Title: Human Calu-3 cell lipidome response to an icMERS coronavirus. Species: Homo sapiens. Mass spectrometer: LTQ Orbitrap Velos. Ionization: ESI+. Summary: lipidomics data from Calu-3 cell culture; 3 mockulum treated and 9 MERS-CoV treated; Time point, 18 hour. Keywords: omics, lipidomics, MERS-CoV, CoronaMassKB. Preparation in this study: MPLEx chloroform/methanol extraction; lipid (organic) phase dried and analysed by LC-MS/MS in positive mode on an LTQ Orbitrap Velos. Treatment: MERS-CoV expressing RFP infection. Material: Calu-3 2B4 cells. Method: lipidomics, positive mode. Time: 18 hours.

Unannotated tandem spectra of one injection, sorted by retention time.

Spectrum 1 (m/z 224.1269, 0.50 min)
over 25%: 58.0268 113.9824 121.0353 122.0518 164.1277 165.1309 166.1301 167.1671 183.0508 183.9625 193.1447 196.0902 208.0254 210.2465
5 to 25%: 108.0151 123.0507 189.0331

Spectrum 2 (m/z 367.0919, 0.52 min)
over 25%: 309.0130 340.0801
5 to 25%: 184.8835 197.1087 284.6890 301.1635 307.0850 323.0767 349.1590 349.9513
up to 5%: 117.0425 137.0124 175.0166 183.1851 209.1120 227.1754 253.2605 255.1729 266.1756 276.8978 307.9681 319.9185 322.3512 325.0181 337.0705 339.3361 348.2263

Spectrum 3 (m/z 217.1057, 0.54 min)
over 25%: 154.9774 173.0156 199.0506
5 to 25%: 83.0822 111.0130 129.1283 135.1625 143.0235 156.9498 158.0363 161.0533 171.1020 175.1088 175.9852 199.9966
up to 5%: 85.0626 114.0770 121.1362 133.0474 147.1209 155.9465

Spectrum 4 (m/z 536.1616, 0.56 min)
over 25%: 149.0443 281.0498 299.0602
5 to 25%: 121.9196 128.9550 130.8839 147.0649 155.8442 221.0818 240.1721 258.2693 326.9630 341.0151 344.9758 347.8106 415.0336 472.0221 504.7765
up to 5%: 111.0336

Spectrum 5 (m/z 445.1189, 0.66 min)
over 25%: 429.0642
5 to 25%: 331.6774 400.7412 401.9111 402.9843 418.9563 426.9570 427.8304
up to 5%: 125.0880 340.9523 347.0273 349.8806 356.9542 359.1988 362.9957 369.2696 371.2572 380.1342 382.7412 384.9674 385.9705 386.8718 433.6724

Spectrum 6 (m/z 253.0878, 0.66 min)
over 25%: 193.0514 206.9247 211.0912 217.2457 235.1039
5 to 25%: 59.0565 109.1132 111.0405 112.9904 121.1095 128.9400 133.1096 136.9962 139.0401 141.0795 146.9584 161.1053 165.0462 168.9888 174.9407 176.9784 195.1065 196.1166 197.1128 199.0779 208.9814 211.8973 225.1224

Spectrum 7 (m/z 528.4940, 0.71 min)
over 25%: 373.4619 388.2368 440.9631 442.8997 447.0263 453.0703 470.4744 478.4064 484.9868 502.8274 510.1745 510.9864 512.1243 519.4994
5 to 25%: 169.9584 234.0500 265.2831 369.0647 403.8255 410.8810 431.2470 441.9615 453.9794 467.3492 484.1346 493.3993 499.8321 506.0380

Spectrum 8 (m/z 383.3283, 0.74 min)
over 25%: 247.2772 322.9447 327.1295 339.0145 365.0286
5 to 25%: 80.9978 128.8664 135.0875 137.1172 161.0585 163.1591 182.0977 195.0854 239.1168 245.2347 253.2629 257.2496 286.2199 295.2282 297.8121 301.0376 321.1759 324.6910 339.9851 356.8314 357.9631 366.1073 367.1838

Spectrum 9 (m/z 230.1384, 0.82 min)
over 25%: 170.1839 188.1302 189.0308
5 to 25%: 147.0643 201.0917 212.1677 213.1502
up to 5%: 184.9835 185.9223

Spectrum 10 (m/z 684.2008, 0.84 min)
over 25%: 355.1416 429.1066
5 to 25%: 341.1765 445.1487 545.1331 598.8375 607.8372 621.8295 627.2036 639.9142
up to 5%: 207.0253 221.0911 223.0508 267.1414 281.2289 356.1225 428.0344 430.0414 489.5810 596.0693 602.0301 614.8975 626.0397 648.3177 665.7027 667.0215 668.0389 675.7302

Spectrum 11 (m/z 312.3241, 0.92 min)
over 25%: 253.1570 294.1981 295.1855
5 to 25%: 128.9612 131.0066 137.0280 169.0997 172.8315 212.0639 226.0321 231.2752 251.9154 266.2119 267.1126 268.9034 270.0384 272.0588 276.1443 277.1365 288.8747 296.0344
up to 5%: 69.0662 197.0895 213.0607 222.8148 230.2298 239.2044 257.9759

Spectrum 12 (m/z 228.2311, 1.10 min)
over 25%: 186.2119 210.2018 211.2345
5 to 25%: 85.0952 97.1283 99.0359 100.0459 102.1119 111.9307 114.0964 114.9994 128.8537 136.1473 152.1802 153.1886 157.0377 169.0863 171.1769 182.0225 183.8488 184.7939 186.9569 192.1169 200.1869
up to 5%: 198.8400

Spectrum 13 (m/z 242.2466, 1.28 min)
over 25%: 197.9653 200.0232 200.9483 224.0941 225.1295
5 to 25%: 95.9173 110.0378 142.0803 167.9960 180.0336 181.1433 183.0746 184.1290 186.2096 199.1030 206.2123 210.1008 214.1599 228.1206
up to 5%: 107.9918

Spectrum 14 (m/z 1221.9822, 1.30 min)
over 25%: 1125.1492 1135.2960

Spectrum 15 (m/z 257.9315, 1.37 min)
over 25%: 215.2496 216.9465 239.9201 241.0836
5 to 25%: 80.9441 82.0905 83.1088 103.0908 110.9302 138.9993 163.1147 198.0508 216.1026 223.1160 241.9197
up to 5%: 114.0019 197.2221

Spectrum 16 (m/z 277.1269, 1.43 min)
over 25%: 203.2204 217.0360 259.0126
5 to 25%: 136.9718 155.0741 158.9830 173.0063 179.2072 192.9414 204.9836 218.9619 221.1580 232.8407 234.0717 235.2563 235.8657 236.8434 241.2902 259.8944
up to 5%: 125.1592 129.0761 167.0445 181.0839 185.1491

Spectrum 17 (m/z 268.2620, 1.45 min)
over 25%: 233.2225 251.3083
5 to 25%: 137.1295 177.1372 209.2633 212.0793 226.1707 250.1858 252.0661
up to 5%: 124.1601 125.0971 127.9740 141.1172 142.1404 149.0582 175.1797 208.1811 223.2704 223.9493 232.1472

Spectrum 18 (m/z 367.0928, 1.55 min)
over 25%: 309.0174 340.0533 349.2731
5 to 25%: 207.0095 268.1705 269.1305 282.8026 307.0199 322.9263 323.8594 325.1489 350.1802
up to 5%: 92.9527 95.0922 106.9752 111.0980 127.1544 185.0995 232.2877 240.2571 255.2095 273.1772 287.7635 289.2078 295.1747 305.2343 332.1906 337.9915

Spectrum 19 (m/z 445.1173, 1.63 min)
over 25%: 429.0746
5 to 25%: 341.1513 363.0937 384.8232 426.9072 428.2156 436.7118
up to 5%: 307.0931 356.9400 368.9954 382.9566 386.0506 400.9511 403.8908 426.2231

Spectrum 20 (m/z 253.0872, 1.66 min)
over 25%: 195.0698 235.1922
5 to 25%: 99.0174 125.0809 133.0000 136.0524 153.1755 165.0761 169.1085 175.1607 177.0910 179.1612 183.1418 197.1859 199.1412 209.8256 211.1054 217.2357 225.2226 236.1373
up to 5%: 89.0194 109.1236 127.0421 128.9265 149.0622 193.0045 196.2216 211.9234

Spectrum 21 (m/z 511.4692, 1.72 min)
over 25%: 311.2823 447.4589 493.2802 494.2054
5 to 25%: 110.9951 128.9936 329.1794 397.3943 413.2502 425.0193 426.0510 427.1539 430.0825 430.7757 434.9838 435.9940 441.4408 448.8494 451.1290 453.0828 453.7836 467.1357 469.2089 476.1537 481.9697 487.4679 489.0559 502.9627

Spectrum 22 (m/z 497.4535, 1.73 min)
over 25%: 129.0091 311.1764 436.9695 453.0351 453.9573 479.2281 480.1679
5 to 25%: 212.1577 297.1088 317.0852 345.0871 349.3393 375.0714 378.2863 389.2494 400.2126 411.9838 413.0002 421.0102 424.9232 434.8664 437.9894 441.2511 451.1642 461.1184 470.9463 488.4530 489.3525

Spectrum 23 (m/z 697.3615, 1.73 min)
over 25%: 323.3822 611.9519 613.0032 634.7903 637.9864 654.0941 662.1653 679.0944 680.4192 683.3826
5 to 25%: 225.1534 331.1317 339.7922 385.2574 458.4959 512.5938 538.4451 592.4760 595.9413 599.0143 615.5996 616.4131 617.3542 625.7062 635.6047 637.0952 674.8462 676.1585

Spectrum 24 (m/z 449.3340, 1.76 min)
over 25%: 290.7207 366.9418 405.1329 406.0710 431.3583 432.1764 433.1471 441.5417
5 to 25%: 109.1347 141.1812 151.1454 163.1929 191.1637 225.2422 235.1234 279.2835 306.9132 309.0685 315.0533 320.2537 329.2630 335.3250 345.2751 347.9571 364.9330 367.8401 369.3052 385.9311

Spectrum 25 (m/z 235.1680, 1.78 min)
over 25%: 189.1338 217.2173
5 to 25%: 107.0030 109.1480 121.1080 123.0677 128.9455 132.1263 151.1835 165.0358 171.1743 177.1182 179.1311 193.1213 193.8904 199.1425 207.2156 218.1141 219.1411
up to 5%: 98.0732 113.1500 133.1605 153.8829 157.0910 163.0192 176.1743 180.0331

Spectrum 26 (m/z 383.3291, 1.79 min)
over 25%: 322.9528 327.2159 338.9450 365.1656 366.1249
5 to 25%: 123.0218 132.9798 163.0708 164.9316 213.1535 219.1548 243.2659 244.3000 257.2289 271.2880 284.8725 295.3420 297.9331 298.9780 300.9557 321.1650 321.9941 323.9506 325.1001 339.8658
up to 5%: 149.0868 191.1037 342.8007

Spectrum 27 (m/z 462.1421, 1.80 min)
over 25%: 445.1568
5 to 25%: 377.0357 417.9618 420.1737 436.8356 443.9789
up to 5%: 141.0670 264.1748 322.9096 380.9367 389.1755 400.7996 402.1093 404.8887 405.8262 420.9649

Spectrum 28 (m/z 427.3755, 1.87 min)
over 25%: 269.1973 287.2065
5 to 25%: 110.9466 129.0311 141.0385 185.0131 315.2454 382.8824 409.3170
up to 5%: 85.0166 99.0242 130.8335 203.0891 267.8136 283.2003 297.2321 307.0406 328.8607 342.9396 347.3284 351.0163 368.0329 369.1831 371.1247 383.8907 410.2151

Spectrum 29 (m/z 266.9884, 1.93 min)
over 25%: 231.2458 248.2917 249.2820
5 to 25%: 94.9409 97.1168 111.1093 112.0720 124.1376 128.8515 148.9912 157.0830 169.1305 181.1735 185.0511 203.2540 207.1026 209.0996 221.2089 223.2619 239.0966 250.2483
up to 5%: 109.0429 121.0797 155.0936 189.1902 206.2608 208.1138 226.9925

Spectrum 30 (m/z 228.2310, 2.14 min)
over 25%: 165.0035 175.2235 193.0131 210.2326 211.1976
5 to 25%: 88.1005 140.8952 144.1591 153.0061 154.1273 158.8814 167.9865 169.1133 170.0962 182.1064 183.0646 186.9685 203.1248
up to 5%: 74.0704 209.2187

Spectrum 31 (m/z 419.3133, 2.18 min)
over 25%: 127.1026 275.1465 360.8184 401.1536 402.1219
5 to 25%: 85.1104 148.9317 183.0234 230.1985 233.0213 285.2461 287.1024 293.2142 295.2019 331.9531 334.9583 343.1386 345.9591 358.8214 360.1048 361.9912 371.4495 374.9521 375.9471 377.0418 381.2559 383.3177 384.4470

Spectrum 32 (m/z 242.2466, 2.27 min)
over 25%: 163.0286 183.0186 197.9305 224.1246 225.1806
5 to 25%: 70.0432 102.0989 105.0327 132.9797 139.1230 161.1924 186.0771 197.1759 198.8338 201.0625 201.8489 209.9168 212.9674
up to 5%: 123.0150 150.1217 156.9774 169.0521 183.9106

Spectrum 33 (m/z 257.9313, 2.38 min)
over 25%: 153.1760 199.0884 199.9773 216.9250 223.2270 240.2475 241.2005
5 to 25%: 147.1018 151.0783 155.0037 180.2043 185.2108 187.2237 201.0924 212.1515 217.8461 226.8841
up to 5%: 184.1173

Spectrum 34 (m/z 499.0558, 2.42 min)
over 25%: 366.0534 438.8660 480.9093 481.8592
5 to 25%: 275.1863 298.2632 311.3483 312.2947 377.7869 381.0031 396.6949 398.9291 399.8563 414.0972 416.9388 418.6787 422.3137 423.0212 427.9283 437.1972 440.8376 449.0799 453.2420 455.0049 455.7435 463.3020 482.7536 493.2165

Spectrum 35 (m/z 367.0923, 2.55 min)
over 25%: 309.0163 340.0423 349.1050
5 to 25%: 237.1572 283.3093 284.8260 306.8655 308.3276 322.9099 331.0808 336.0750 338.7321 349.9767
up to 5%: 128.8570 209.1581 225.2042 227.0890 269.8300 285.9867 286.8101 298.8979 311.8766 313.3109 351.0097

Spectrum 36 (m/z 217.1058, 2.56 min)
over 25%: 155.0736 173.0862 175.9793 199.1178
5 to 25%: 110.9305 129.1046 157.1029 157.9408 182.1072
up to 5%: 83.0577 135.1219 147.1109 172.1525 174.9951

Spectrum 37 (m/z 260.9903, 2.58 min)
over 25%: 203.1811 219.9724 221.0416 243.2776
5 to 25%: 83.1065 133.0883 151.1000 156.1390 163.0984 205.8991 208.2008 217.1418 244.2957
up to 5%: 118.9153 169.1107 184.0259 218.0627 242.1959

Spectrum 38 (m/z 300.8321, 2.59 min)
over 25%: 241.0507 282.1091 283.2215
5 to 25%: 109.1183 147.0807 170.0707 187.1884 197.0693 201.2060 207.9294 217.1767 225.2499 228.1782 239.1797 243.1981 255.2988 256.9771
up to 5%: 156.9699 160.9669 183.2018 210.2352 220.7510 244.2039

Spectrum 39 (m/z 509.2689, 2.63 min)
over 25%: 500.7038 501.4386
5 to 25%: 389.2090 410.9764 449.2516 465.1302 491.1570 491.8568 492.5454
up to 5%: 117.0098 350.1396 367.7428 418.8912 420.8320 423.8615 451.1775

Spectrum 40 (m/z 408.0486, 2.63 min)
over 25%: 278.9109 305.2011 390.0508 390.9465
5 to 25%: 103.0163 265.1304 273.1280 275.2414 278.1800 285.0322 285.9528 288.1119 296.3517 299.8672 301.1190 304.0779 309.1025 310.3128 327.0664 345.7656 348.0585 363.1232 363.9390 373.2792 400.4589
up to 5%: 263.2512 289.0713 319.0123

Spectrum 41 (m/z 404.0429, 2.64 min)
over 25%: 284.9017 306.8898 343.9691 369.0695 387.2910
5 to 25%: 139.0266 199.0520 203.0385 221.2311 249.1929 277.0428 288.9702 301.1082 301.8747 305.9157 315.0237 318.8629 322.0997 325.2561 338.2716 341.3225 351.3298 360.0905 363.0254 376.1261 380.9584 385.3412 395.3887

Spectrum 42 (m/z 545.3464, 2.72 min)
over 25%: 527.5583 536.9562
5 to 25%: 192.0848 337.2004 386.2836 410.9905 469.2328 483.7814 487.2640 501.2034 510.4113 519.3712 528.3677 534.0814 536.2758
up to 5%: 177.0467 293.1594 344.2331 368.2041 373.1896 395.2919 425.4514 440.1586 464.9226 472.8429 488.2848 489.2421 498.5840

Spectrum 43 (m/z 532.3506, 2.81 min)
over 25%: 375.1704 431.2326 487.2954
5 to 25%: 532.3532
up to 5%: 319.1086

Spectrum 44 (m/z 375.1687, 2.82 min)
over 25%: 263.0460 319.1082 375.1709

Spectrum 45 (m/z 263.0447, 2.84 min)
over 25%: 245.1971
5 to 25%: 81.0555 109.1232 112.9809 133.0261 134.9480 149.0874 165.1615 175.1133 183.0549 187.1059 189.1401 195.0941 199.0034 202.0574 203.1210 207.1894 217.2454 221.1514 227.1357 231.1575 235.1590 244.1847 246.1734
up to 5%: 81.9456 95.0759 124.9972 129.0197

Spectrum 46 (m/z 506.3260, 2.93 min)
over 25%: 376.1743 377.1768 433.2393
5 to 25%: 320.1109 321.1157 375.1707 432.2354 489.3029
up to 5%: 99.0436 133.0853 199.0606 285.1036

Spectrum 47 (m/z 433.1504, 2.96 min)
over 25%: 377.1571 415.3080 416.2892
5 to 25%: 215.1073 223.0222 244.9624 279.1185 321.0184 376.2395
up to 5%: 335.2613 378.1624 414.4846 424.0821

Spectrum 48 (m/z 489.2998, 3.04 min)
over 25%: 320.1113 321.1141 376.1740 377.1768
5 to 25%: 133.0854 264.0488 319.1076 375.1716
up to 5%: 99.0792 134.0874 263.0447 265.0503 415.2131 433.2467 452.7275

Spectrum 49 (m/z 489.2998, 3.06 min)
over 25%: 432.3451 433.2746
5 to 25%: 376.2318 377.2295
up to 5%: 431.3977 471.4312 480.7531

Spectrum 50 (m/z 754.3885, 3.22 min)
over 25%: 499.3969 500.3658 719.5110 736.5759 737.4754
5 to 25%: 245.1600 261.1615 267.1800 268.1478 444.3595 492.4464 515.3942 516.2195 591.4824 637.2426 669.3503 694.4402 695.5585 696.5150 697.6392 709.1980 710.4996 711.7545 723.0836 728.3311 741.8303 742.8926 746.0531

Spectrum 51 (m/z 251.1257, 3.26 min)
over 25%: 149.0591 205.1215 233.1161 251.1242
5 to 25%: 193.0827
up to 5%: 123.0799 163.1091 207.1466
